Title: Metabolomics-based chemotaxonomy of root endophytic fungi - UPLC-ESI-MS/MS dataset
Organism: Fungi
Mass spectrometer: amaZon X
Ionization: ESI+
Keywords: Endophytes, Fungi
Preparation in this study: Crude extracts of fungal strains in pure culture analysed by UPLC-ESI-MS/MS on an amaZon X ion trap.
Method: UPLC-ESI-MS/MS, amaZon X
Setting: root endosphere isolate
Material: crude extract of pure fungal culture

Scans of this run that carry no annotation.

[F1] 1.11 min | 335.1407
145.083 / 29 | 218.028 / 26 | 234.073 / 24 | 238.002 / 27 | 245.027 / 503 | 245.990 / 67 | 263.019 / 75 | 272.894 / 32 | 275.065 / 23 | 278.035 / 23 |
290.128 / 24 | 291.015 / 43 | 293.032 / 23 | 299.088 / 32 | 315.124 / 91 | 316.003 / 33 | 317.052 / 999 | 318.029 / 184

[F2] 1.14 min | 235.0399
113.066 / 229 | 121.055 / 216 | 149.045 / 532 | 150.006 / 128 | 151.019 / 237 | 173.081 / 189 | 187.083 / 297 | 188.021 / 184 | 189.064 / 314 | 189.930 / 173 |
191.068 / 999 | 193.036 / 256 | 207.113 / 430 | 215.039 / 572 | 216.056 / 280 | 217.080 / 154 | 218.025 / 147 | 220.011 / 175

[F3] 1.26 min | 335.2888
205.088 / 45 | 235.997 / 31 | 243.035 / 73 | 245.011 / 999 | 246.075 / 100 | 247.092 / 30 | 256.179 / 39 | 263.004 / 149 | 263.984 / 30 | 272.989 / 59 |
274.080 / 42 | 289.054 / 56 | 291.049 / 34 | 299.083 / 43 | 316.055 / 34 | 317.033 / 724 | 318.040 / 119 | 318.891 / 32

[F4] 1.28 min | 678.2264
367.992 / 111 | 515.935 / 89 | 529.950 / 88 | 535.039 / 200 | 567.967 / 87 | 585.963 / 281 | 587.023 / 133 | 588.007 / 214 | 589.021 / 203 | 601.978 / 74 |
602.995 / 77 | 603.968 / 999 | 604.952 / 480 | 607.034 / 186 | 641.993 / 76 | 659.984 / 220 | 660.982 / 113 | 676.275 / 103

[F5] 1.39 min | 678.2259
365.944 / 79 | 368.057 / 81 | 515.940 / 95 | 530.023 / 91 | 535.044 / 133 | 570.009 / 88 | 585.955 / 405 | 586.982 / 289 | 587.992 / 120 | 588.983 / 261 |
599.941 / 137 | 603.997 / 999 | 604.971 / 431 | 607.036 / 241 | 613.962 / 90 | 660.028 / 329 | 661.041 / 235 | 676.271 / 208

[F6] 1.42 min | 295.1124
121.079 / 121 | 149.070 / 152 | 161.097 / 71 | 173.080 / 107 | 177.123 / 97 | 187.155 / 154 | 191.022 / 98 | 203.211 / 74 | 215.072 / 75 | 233.010 / 85 |
236.024 / 85 | 261.142 / 76 | 275.121 / 115 | 276.028 / 171 | 277.068 / 999 | 278.033 / 80 | 279.159 / 135 | 279.865 / 72

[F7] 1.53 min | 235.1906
149.953 / 198 | 151.084 / 178 | 165.070 / 159 | 173.111 / 166 | 175.031 / 380 | 175.982 / 223 | 188.946 / 285 | 189.926 / 454 | 191.094 / 481 | 193.042 / 373 |
193.834 / 171 | 197.022 / 249 | 198.173 / 205 | 207.029 / 999 | 216.994 / 539 | 218.017 / 403 | 218.959 / 195 | 220.013 / 249

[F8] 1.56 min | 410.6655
134.121 / 85 | 162.092 / 250 | 163.096 / 69 | 175.075 / 54 | 190.074 / 682 | 191.059 / 84 | 267.112 / 97 | 283.129 / 999 | 284.135 / 187 | 289.058 / 317 |
312.138 / 55 | 339.985 / 78 | 348.073 / 65 | 350.003 / 60 | 369.004 / 55 | 391.097 / 78 | 393.151 / 88 | 393.937 / 182

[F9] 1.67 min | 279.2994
145.105 / 201 | 149.020 / 334 | 153.121 / 146 | 159.095 / 164 | 180.023 / 999 | 186.110 / 180 | 201.056 / 245 | 203.053 / 150 | 219.036 / 551 | 219.989 / 234 |
233.981 / 330 | 245.130 / 269 | 260.065 / 422 | 261.014 / 161 | 261.989 / 367 | 262.183 / 343 | 263.178 / 205 | 268.022 / 165

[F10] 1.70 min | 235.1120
121.093 / 503 | 149.062 / 999 | 161.032 / 263 | 163.054 / 589 | 170.991 / 222 | 173.137 / 243 | 176.041 / 228 | 177.010 / 410 | 187.070 / 588 | 189.057 / 410 |
189.969 / 533 | 191.081 / 832 | 193.067 / 252 | 207.018 / 959 | 215.086 / 518 | 216.077 / 317 | 217.057 / 811 | 218.071 / 306

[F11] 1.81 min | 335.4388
156.074 / 39 | 205.068 / 82 | 231.045 / 39 | 236.023 / 45 | 245.020 / 999 | 246.009 / 138 | 263.016 / 219 | 266.954 / 44 | 273.046 / 100 | 275.719 / 39 |
289.058 / 71 | 292.947 / 78 | 294.033 / 47 | 299.120 / 55 | 316.020 / 155 | 316.994 / 472 | 318.115 / 131 | 331.077 / 40

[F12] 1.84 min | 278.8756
121.121 / 514 | 149.081 / 766 | 151.063 / 765 | 155.110 / 374 | 159.002 / 284 | 161.106 / 892 | 169.060 / 298 | 173.104 / 962 | 175.065 / 344 | 187.105 / 999 |
191.042 / 439 | 197.020 / 438 | 205.011 / 373 | 215.078 / 486 | 219.068 / 848 | 233.099 / 789 | 259.023 / 659 | 262.095 / 632
